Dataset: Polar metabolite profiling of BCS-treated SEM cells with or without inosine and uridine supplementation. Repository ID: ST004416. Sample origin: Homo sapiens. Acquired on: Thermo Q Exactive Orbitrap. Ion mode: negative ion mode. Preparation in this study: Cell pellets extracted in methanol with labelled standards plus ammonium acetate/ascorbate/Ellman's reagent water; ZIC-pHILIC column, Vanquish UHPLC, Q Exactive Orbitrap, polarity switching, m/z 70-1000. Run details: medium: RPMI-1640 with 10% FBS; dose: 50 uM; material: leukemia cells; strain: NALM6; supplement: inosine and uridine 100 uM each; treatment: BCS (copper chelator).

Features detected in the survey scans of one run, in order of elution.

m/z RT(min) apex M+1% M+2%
403.264 0.12 3.0e4 - -
334.312 0.14 3.4e4 - -
459.327 0.16 1.6e5 38 -
329.154 0.16 4.6e4 - -
114.937 0.16 4.1e4 - -
136.893 0.16 3.9e4 - -
219.176 0.18 3.8e5 - -
309.916 0.18 4.3e4 - -
197.098 0.18 2.8e4 - -
128.037 0.20 1.1e6 - -
120.058 0.20 4.1e4 - -
197.997 0.22 5.0e4 - -
170.029 0.22 3.1e4 - -
297.917 0.22 3.0e4 - -
171.001 0.24 2.7e4 - -
89.024 0.26 5.9e5 - -
173.830 0.26 3.4e4 - -
337.906 0.26 3.3e4 - -
270.207 0.26 2.7e4 - -
106.042 0.28 2.4e5 - -
327.309 0.28 5.9e4 - -
333.019 0.28 2.8e4 - -
163.114 0.30 4.8e5 14 -
112.989 0.30 1.3e5 - -
125.902 0.30 4.1e4 - -
173.083 0.30 3.3e4 - -
179.047 0.30 2.9e4 - -
190.017 0.30 2.7e4 - -
309.101 0.32 2.7e4 - -
194.047 0.32 2.6e4 - -
269.101 0.34 3.9e4 - -
165.032 0.34 3.4e4 - -
143.917 0.34 3.2e4 - -
130.933 0.36 7.7e4 - -
295.207 0.36 3.5e4 - -
141.022 0.38 3.8e4 - -
161.047 0.38 3.0e4 - -
114.938 0.40 3.6e4 - -
89.024 0.42 5.6e5 - -
132.058 0.42 7.9e4 - -
